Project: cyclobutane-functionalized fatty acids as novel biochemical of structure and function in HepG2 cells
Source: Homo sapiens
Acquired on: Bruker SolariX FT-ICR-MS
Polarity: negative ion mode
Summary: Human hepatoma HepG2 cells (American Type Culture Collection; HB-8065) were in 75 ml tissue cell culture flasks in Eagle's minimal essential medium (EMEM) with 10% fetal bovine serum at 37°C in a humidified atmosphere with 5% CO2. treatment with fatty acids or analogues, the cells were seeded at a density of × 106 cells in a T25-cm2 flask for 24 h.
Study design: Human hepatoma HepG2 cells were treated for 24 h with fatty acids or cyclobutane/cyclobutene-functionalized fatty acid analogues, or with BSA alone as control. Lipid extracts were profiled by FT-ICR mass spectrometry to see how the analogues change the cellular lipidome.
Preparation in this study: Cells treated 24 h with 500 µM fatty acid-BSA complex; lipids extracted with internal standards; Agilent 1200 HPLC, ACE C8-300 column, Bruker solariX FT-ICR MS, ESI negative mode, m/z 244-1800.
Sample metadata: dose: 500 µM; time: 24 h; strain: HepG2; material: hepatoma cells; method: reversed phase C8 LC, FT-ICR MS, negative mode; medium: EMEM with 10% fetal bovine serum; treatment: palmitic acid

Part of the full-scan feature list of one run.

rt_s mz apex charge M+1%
1756 849.697 1.5e5 - -
1758 948.553 2.2e5 1 50
1758 875.711 1.6e5 - -
1759 957.785 2.4e5 1 67
1760 931.771 6.8e5 1 53
1762 905.757 6.1e5 1 68
1765 879.743 3.8e5 1 85
1774 776.507 1.4e5 - -
1777 959.800 2.2e5 1 47
1778 976.582 2.4e5 1 57
1779 933.786 1.5e5 - -
1783 829.559 1.5e5 - -
1790 1211.955 1.4e5 - -
1795 776.508 1.8e5 - -
1810 776.527 2.1e6 - -
1810 778.532 3.3e5 - -
1822 776.545 1.5e5 - -
1824 747.549 1.4e5 - -
1826 750.512 1.9e5 - -
1851 776.545 1.8e5 - -
1854 804.559 2.2e5 - -
1856 777.530 1.1e6 - -
1860 766.521 1.5e5 - -
1866 804.543 1.4e5 - -
1894 804.543 1.4e5 - -
1905 776.508 1.8e5 - -
1932 804.544 1.7e5 - -
1945 803.544 5.1e5 - -
1969 819.530 1.4e5 - -
2014 750.512 1.8e5 - -
2015 827.085 1.4e5 - -
2025 776.545 1.4e5 - -
2055 804.559 1.8e5 - -
2079 750.512 1.4e5 - -
2131 804.544 1.4e5 - -
2137 671.069 1.5e5 - -
2153 793.516 1.9e5 - -
2155 671.069 1.4e5 - -
2155 750.512 1.4e5 - -
2182 671.069 1.4e5 - -
2189 804.559 2.1e5 - -
2274 806.573 1.5e5 - -
2277 827.084 1.4e5 - -
2286 1422.890 1.6e5 - -
2297 1396.876 2.0e5 - -
2299 1421.885 1.4e5 - -
2307 844.512 1.9e5 - -
2310 1343.845 1.6e5 - -
2310 1371.867 1.5e5 - -
2314 1369.862 2.8e5 - -
2314 1395.872 2.3e5 - -
2324 1370.866 2.1e5 1 57
2331 804.559 1.9e5 - -
2335 1343.846 1.5e5 - -
2338 1344.849 1.7e5 - -
2350 804.543 1.6e5 - -
2383 854.569 1.5e5 - -
2409 804.560 1.4e5 - -
2410 844.511 1.7e5 - -
2415 870.524 1.5e5 - -
2423 1449.916 1.6e5 1 82
2436 1449.917 1.6e5 1 83
2444 1425.907 1.9e5 - -
2447 1423.901 3.4e5 1 89
2457 1450.918 1.4e5 - -
2474 1398.892 4.9e5 - -
2479 1397.888 5.1e5 - -
2486 1399.896 2.7e5 - -
2490 854.570 1.5e5 - -
2495 1372.880 4.2e5 - -
2503 1371.877 4.5e5 - -
2512 854.570 1.5e5 1 51
2518 1373.883 2.1e5 - -
2540 804.559 1.7e5 - -
2543 1424.905 1.5e5 - -
2571 844.511 1.5e5 - -
2573 778.532 1.6e5 - -
2574 870.524 1.9e5 - -
2582 671.068 1.5e5 - -
2602 738.492 1.8e5 - -
2615 740.507 1.4e5 - -
2615 854.569 1.8e5 - -
2619 1452.934 1.5e5 - -
2621 844.511 1.7e5 - -
2621 1371.874 1.4e5 - -
2641 1452.934 1.6e5 - -
2646 740.508 1.4e5 - -
2647 870.524 1.4e5 - -
2655 804.559 1.8e5 - -
2663 1426.920 4.3e5 - -
2665 1452.935 1.8e5 - -
2675 844.511 1.4e5 - -
2694 1399.904 5.2e5 - -
2703 1427.922 2.4e5 - -
2703 844.511 1.5e5 - -
2704 767.525 1.4e5 - -
2707 827.084 1.4e5 - -
2712 1400.908 5.2e5 - -
2714 1425.917 5.1e5 - -
2732 1401.911 2.5e5 - -
2732 804.559 1.7e5 - -
2738 766.522 2.0e5 - -
2755 714.493 1.4e5 - -
2768 807.576 1.4e5 - -
2773 714.493 1.4e5 - -
2846 1426.921 1.5e5 - -
2882 854.570 1.7e5 - -
2920 714.493 1.4e5 - -
2933 671.068 1.4e5 - -
2945 827.085 1.4e5 - -
2951 1428.937 1.4e5 - -
2968 1427.930 1.5e5 - -
2971 742.523 1.4e5 - -
2973 671.069 1.5e5 - -
2973 1399.904 1.4e5 - -
3002 1428.934 1.5e5 - -
3028 844.510 1.5e5 - -
3062 1427.932 2.8e5 - -
3062 1401.920 2.1e5 - -
3063 716.508 1.8e5 - -
3064 1428.935 3.0e5 1 59
3067 1402.924 1.7e5 - -
3070 718.524 2.2e5 - -
3070 858.601 1.7e5 - -
3071 777.530 8.0e5 - -
3072 896.539 2.3e5 - -
3073 874.556 2.1e5 1 74
3075 802.541 1.3e6 1 60
3075 844.511 2.7e5 - -
3075 870.525 2.5e5 1 54
3077 742.523 2.0e5 - -
3078 828.556 1.9e6 1 51
3078 776.508 1.4e5 - -
3079 778.531 2.4e5 - -
3079 776.527 1.5e6 - -
3079 855.573 2.6e5 - -
3080 857.653 3.2e5 - -
3081 804.558 4.8e5 - -
3082 833.590 2.9e5 - -
3083 830.559 2.8e5 - -
3084 858.656 1.7e5 - -
3085 832.587 5.3e5 - -
3085 854.570 4.8e5 - -
3086 806.572 1.4e6 - -
3087 749.565 2.3e5 - -
3088 805.561 3.3e5 - -
3088 808.579 2.2e5 - -
3091 807.576 6.7e5 - -
3092 790.542 2.0e5 1 48
3092 747.549 1.6e5 - -
3092 806.553 1.5e5 - -
3093 825.087 8.8e5 1 40
3098 669.072 1.0e6 - -
3112 827.084 1.9e5 - -
3113 194.927 1.7e5 - -
3126 981.100 1.7e5 - -
3151 671.069 1.7e5 - -
3168 981.101 1.6e5 - -
